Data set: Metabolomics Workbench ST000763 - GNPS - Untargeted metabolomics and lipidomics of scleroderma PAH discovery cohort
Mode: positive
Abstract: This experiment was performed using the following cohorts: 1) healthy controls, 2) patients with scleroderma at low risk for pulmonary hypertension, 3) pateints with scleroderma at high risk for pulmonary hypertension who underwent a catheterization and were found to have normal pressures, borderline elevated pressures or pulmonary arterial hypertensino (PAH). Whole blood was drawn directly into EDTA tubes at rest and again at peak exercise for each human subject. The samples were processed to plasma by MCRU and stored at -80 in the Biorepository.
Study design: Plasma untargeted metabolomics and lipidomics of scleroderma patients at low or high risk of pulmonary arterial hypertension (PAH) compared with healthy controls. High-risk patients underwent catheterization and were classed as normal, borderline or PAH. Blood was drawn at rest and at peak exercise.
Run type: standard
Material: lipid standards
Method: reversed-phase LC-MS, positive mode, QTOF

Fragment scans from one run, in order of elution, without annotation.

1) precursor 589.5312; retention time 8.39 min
```text
59.063   198
74.098   5
199.145   151
589.538   999
```

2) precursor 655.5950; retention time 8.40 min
```text
59.061   161
88.111   36
100.114   76
579.464   137
596.444   139
597.452   999
655.587   365
655.598   292
```

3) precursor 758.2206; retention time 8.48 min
```text
147.065   20
207.032   17
221.084   35
266.999   11
281.051   172
295.103   9
326.965   16
341.018   82
355.070   56
400.987   5
415.036   50
429.089   89
503.108   128
741.193   7
758.221   999
```

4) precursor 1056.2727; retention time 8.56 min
```text
223.063   7
266.997   19
281.052   44
297.080   15
341.018   48
355.070   161
371.101   181
415.042   11
429.088   95
445.119   126
503.107   25
519.141   29
1056.278   999
```

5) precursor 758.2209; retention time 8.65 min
```text
147.070   28
207.032   21
221.071   7
221.082   18
221.092   9
281.052   122
341.018   117
355.057   12
355.073   54
369.134   30
415.034   13
429.082   67
452.517   30
453.511   20
453.535   108
454.534   17
503.104   89
503.124   25
613.893   71
613.923   20
741.220   13
758.230   999
```

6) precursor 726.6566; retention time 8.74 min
```text
88.077   70
88.114   248
100.110   15
184.078   8
336.127   11
685.445   153
726.650   999
```

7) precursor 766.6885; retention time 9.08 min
```text
83.089   6
88.113   5
100.113   141
461.298   8
579.529   25
580.551   22
581.542   102
689.502   20
706.519   14
707.519   22
731.572   10
764.259   14
766.694   999
```

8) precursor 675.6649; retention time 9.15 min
```text
360.353   308
640.630   999
658.641   28
675.665   140
```

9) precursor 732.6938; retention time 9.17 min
```text
74.098   35
75.103   8
88.113   111
281.187   12
309.191   5
337.243   41
463.399   14
547.339   31
640.629   13
645.600   35
680.603   10
696.591   98
697.467   6
715.503   17
715.536   9
715.598   5
730.361   8
732.699   999
```

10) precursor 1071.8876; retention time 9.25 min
```text
413.267   704
414.274   511
680.626   592
681.624   743
1071.903   999
```

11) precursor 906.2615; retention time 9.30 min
```text
147.066   7
207.032   11
221.085   35
266.998   9
281.052   43
295.103   12
341.019   55
355.071   126
369.123   6
400.982   9
415.038   12
429.089   185
489.053   7
503.108   16
651.149   7
889.235   13
906.260   999
```

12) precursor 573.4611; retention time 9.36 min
```text
59.062   254
183.179   61
437.216   38
513.241   62
573.468   999
```

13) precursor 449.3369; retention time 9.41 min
```text
59.064   308
241.060   31
256.998   24
284.953   8
284.973   34
345.025   75
350.177   38
350.332   38
370.852   19
388.966   20
388.984   10
389.005   10
389.041   218
396.958   30
449.343   999
```

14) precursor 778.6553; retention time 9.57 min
```text
193.017   45
209.011   23
221.049   217
237.043   30
461.294   74
473.332   310
489.323   33
491.343   20
713.579   30
725.614   123
731.591   26
743.624   999
760.654   36
761.637   105
778.660   812
```

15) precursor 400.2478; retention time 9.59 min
```text
74.100   327
88.076   346
88.114   999
128.953   24
220.915   111
220.924   40
235.929   33
255.048   137
256.970   137
279.913   107
280.927   36
295.957   110
297.947   111
314.914   38
314.958   76
339.971   335
339.995   49
355.917   40
383.296   335
```

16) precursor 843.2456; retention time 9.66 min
```text
207.032   63
223.063   105
267.000   99
281.052   251
282.051   102
283.050   65
297.086   82
341.020   165
343.010   63
355.069   478
356.072   241
357.067   213
371.102   427
372.101   202
373.102   155
429.094   180
430.088   98
431.087   89
445.118   133
446.122   107
447.113   77
843.247   999
```

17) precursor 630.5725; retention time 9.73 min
```text
88.110   31
100.112   999
570.326   159
```

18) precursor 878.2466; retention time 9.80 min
```text
147.064   25
207.034   55
221.083   32
223.065   84
265.033   16
267.001   108
281.051   328
295.108   21
297.083   126
341.017   261
355.069   680
371.102   673
372.111   19
415.037   59
429.091   311
445.119   304
446.135   20
503.107   73
577.157   17
756.053   20
774.203   20
878.253   999
```

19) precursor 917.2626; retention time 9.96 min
```text
223.064   52
266.999   56
281.051   147
282.050   61
283.052   38
297.080   45
341.019   140
342.016   48
343.020   53
355.071   377
356.069   200
357.068   128
371.101   326
372.100   183
373.100   107
429.089   144
430.090   89
431.088   94
445.123   152
446.121   87
447.117   97
917.264   999
```

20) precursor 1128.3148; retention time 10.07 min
```text
207.033   8
221.085   31
281.052   40
295.104   15
341.019   23
355.070   106
369.122   11
415.038   10
429.089   119
503.108   39
577.127   12
651.145   7
1111.290   32
1128.317   999
```

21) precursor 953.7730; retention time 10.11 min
```text
281.052   89
342.009   53
355.070   244
356.073   66
371.102   143
372.105   46
429.089   65
430.088   62
445.115   56
593.248   76
594.263   82
621.292   72
622.295   258
845.548   105
846.547   999
876.590   228
888.613   79
888.647   50
906.645   188
936.677   103
936.711   77
953.777   300
```

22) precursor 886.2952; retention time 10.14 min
```text
580.829   57
581.836   636
582.839   60
612.886   26
613.891   350
614.896   28
886.296   999
```

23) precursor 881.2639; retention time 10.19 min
```text
576.804   197
577.814   154
578.815   158
579.829   111
580.831   107
581.846   51
582.803   7
582.888   7
608.859   110
609.867   125
610.871   59
610.898   5
611.849   17
611.888   35
612.862   23
612.902   16
613.902   30
777.097   8
881.264   999
```

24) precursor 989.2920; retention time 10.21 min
```text
100.111   24
267.004   70
281.054   131
341.020   140
355.071   460
371.100   338
429.094   187
445.121   250
503.090   21
503.136   11
519.146   54
929.110   58
989.290   999
```

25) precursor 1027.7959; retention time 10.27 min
```text
223.064   32
267.000   57
281.051   119
282.051   31
297.085   33
341.019   111
342.018   40
343.018   25
355.071   340
356.071   123
357.070   65
371.101   300
372.104   120
373.098   60
429.089   154
430.091   82
431.088   32
445.121   140
446.120   66
447.119   36
503.106   39
1027.793   999
```

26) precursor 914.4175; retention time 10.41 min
```text
608.862   88
609.867   900
610.873   999
611.879   784
612.886   447
613.890   186
614.895   28
```

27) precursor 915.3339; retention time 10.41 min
```text
609.865   56
610.873   522
611.879   545
612.886   348
613.891   133
614.895   20
915.334   999
```

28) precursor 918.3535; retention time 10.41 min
```text
611.881   23
612.886   187
613.891   999
614.898   184
918.349   931
```

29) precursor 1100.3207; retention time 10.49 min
```text
207.032   7
221.083   16
223.063   17
267.000   29
281.052   84
295.108   9
297.083   27
341.018   97
355.070   302
371.102   302
415.034   9
429.090   186
445.120   172
503.109   51
519.138   25
1096.800   13
1100.311   999
```

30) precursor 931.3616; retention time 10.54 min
```text
609.860   13
610.879   70
611.880   99
612.885   70
613.879   16
613.900   11
625.889   22
626.899   181
627.906   218
628.916   109
629.911   57
629.954   6
820.486   8
931.360   999
```

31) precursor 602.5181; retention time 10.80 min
```text
88.078   353
88.113   777
525.212   158
537.257   48
555.274   49
602.522   999
```

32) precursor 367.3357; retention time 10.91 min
```text
88.114   376
89.117   128
100.110   93
135.118   49
163.146   41
173.134   71
181.125   53
201.167   45
203.180   98
225.161   59
238.157   42
246.988   50
247.015   42
252.168   62
257.230   63
263.015   395
279.093   242
280.096   815
284.196   99
306.932   43
307.037   86
367.335   999
```

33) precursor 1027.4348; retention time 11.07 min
```text
534.841   36
535.831   20
632.923   22
633.926   153
634.934   999
635.935   123
760.017   168
902.352   44
1027.428   870
```

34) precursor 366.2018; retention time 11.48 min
```text
88.077   22
88.113   376
201.050   155
263.015   67
279.094   999
296.913   46
305.953   72
314.929   110
331.958   21
348.979   83
366.201   231
```

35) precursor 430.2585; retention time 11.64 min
```text
88.077   125
88.114   334
100.114   634
102.129   999
262.979   216
309.940   274
344.979   82
430.257   438
```

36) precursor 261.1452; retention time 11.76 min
```text
98.976   999
99.980   249
140.001   137
140.965   89
141.005   197
156.976   145
158.999   293
159.035   21
160.002   294
160.037   199
201.027   235
201.064   141
242.973   608
```

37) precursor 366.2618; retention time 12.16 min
```text
88.114   421
201.046   125
223.107   35
263.018   33
265.138   21
279.094   999
296.925   31
305.937   26
331.253   46
366.266   70
```

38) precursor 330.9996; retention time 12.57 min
```text
91.054   41
98.985   999
128.956   146
150.023   52
174.996   283
176.990   654
252.998   408
262.982   208
286.997   145
314.155   303
```

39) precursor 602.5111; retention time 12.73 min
```text
88.078   478
88.114   999
100.112   51
217.120   60
413.268   41
525.220   140
```

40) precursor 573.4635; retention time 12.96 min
```text
59.064   160
573.466   999
```

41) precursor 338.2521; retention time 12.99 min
```text
84.083   177
88.114   215
100.112   749
120.993   106
127.092   109
128.953   151
151.969   119
158.011   121
195.073   101
239.144   933
253.145   77
254.147   77
254.163   77
254.185   308
255.152   116
277.945   101
277.958   523
278.952   181
279.115   121
303.209   168
321.185   87
338.254   999
```

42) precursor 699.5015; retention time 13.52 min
```text
120.967   9
253.252   6
309.143   7
579.535   217
601.516   272
699.495   999
```

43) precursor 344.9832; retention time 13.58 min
```text
80.949   18
98.984   131
104.989   42
104.996   198
128.951   173
181.013   464
222.915   91
240.919   95
241.073   126
256.923   98
262.982   625
284.882   308
327.999   74
328.021   147
328.085   441
344.986   999
```

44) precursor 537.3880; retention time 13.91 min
```text
281.050   36
282.052   37
342.023   9
416.031   25
450.277   7
459.193   28
477.204   13
504.102   24
537.395   999
```

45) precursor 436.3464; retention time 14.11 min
```text
88.115   251
100.113   119
128.952   68
149.024   671
167.032   38
169.909   116
213.935   239
263.057   145
271.979   980
279.162   149
332.042   54
348.027   416
353.219   56
357.941   169
376.019   58
391.286   999
```

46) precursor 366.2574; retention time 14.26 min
```text
88.078   24
88.114   340
201.046   110
223.106   43
261.995   29
263.019   32
279.094   999
296.920   25
305.946   22
366.257   81
```

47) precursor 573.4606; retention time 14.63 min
```text
59.062   159
88.113   7
573.462   999
```

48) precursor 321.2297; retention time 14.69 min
```text
80.948   277
88.114   102
102.129   147
104.991   111
118.969   119
128.958   123
156.970   908
157.023   136
200.965   51
216.924   320
217.027   694
242.969   282
242.984   226
260.965   117
260.987   820
262.980   999
321.233   617
```

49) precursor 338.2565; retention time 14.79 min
```text
83.085   108
84.082   119
88.114   227
100.114   868
102.130   48
104.993   73
158.010   74
239.140   137
239.153   110
255.134   38
277.957   157
296.190   81
338.252   999
```

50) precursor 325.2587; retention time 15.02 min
```text
88.114   708
100.113   62
196.098   86
221.008   137
223.973   92
238.158   47
264.990   701
325.258   999
```

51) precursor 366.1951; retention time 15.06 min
```text
88.113   352
201.051   144
263.020   82
279.095   999
286.897   86
331.942   55
366.198   301
```

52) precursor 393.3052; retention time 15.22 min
```text
71.091   46
149.023   999
150.027   842
151.029   667
167.035   70
168.036   88
169.035   71
255.905   43
271.941   224
272.941   284
281.166   121
296.916   109
297.918   367
315.013   32
315.928   241
315.942   32
332.954   215
332.964   66
333.000   83
333.023   149
333.098   66
```

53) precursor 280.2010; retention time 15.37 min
```text
98.976   999
99.979   232
113.062   54
149.024   334
150.027   389
158.998   473
159.032   381
159.908   60
160.002   386
160.037   398
160.988   89
174.052   50
201.048   239
202.051   542
206.092   64
219.056   56
219.969   75
220.023   170
220.057   217
220.095   146
238.157   152
280.202   245
```

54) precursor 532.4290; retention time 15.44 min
```text
55.020   28
115.022   36
143.016   274
233.202   27
329.217   304
473.259   28
515.362   87
515.414   999
```

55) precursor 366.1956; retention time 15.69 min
```text
88.113   281
201.052   96
279.095   999
314.928   40
321.970   40
331.944   62
```

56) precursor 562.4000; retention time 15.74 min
```text
88.112   227
100.112   34
562.401   999
```

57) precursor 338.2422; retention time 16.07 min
```text
84.084   148
88.114   378
100.114   999
104.993   99
158.014   81
217.864   143
233.979   246
239.157   50
277.954   752
280.096   108
```

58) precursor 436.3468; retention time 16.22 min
```text
100.114   32
149.022   438
167.035   41
169.907   52
213.935   47
256.966   128
263.047   271
271.977   618
348.025   59
348.045   30
376.016   278
391.282   678
419.320   33
436.342   999
```

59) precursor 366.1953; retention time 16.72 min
```text
88.113   367
201.050   151
220.975   53
279.095   999
296.918   143
314.923   105
331.956   162
```

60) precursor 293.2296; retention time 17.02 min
```text
98.974   114
102.128   121
105.031   187
112.967   61
113.952   341
128.952   260
131.964   66
133.030   53
154.978   142
172.988   999
173.058   90
173.985   83
176.983   122
232.049   70
232.973   122
233.043   140
233.066   113
234.115   70
235.053   79
237.111   141
249.008   72
256.976   55
```
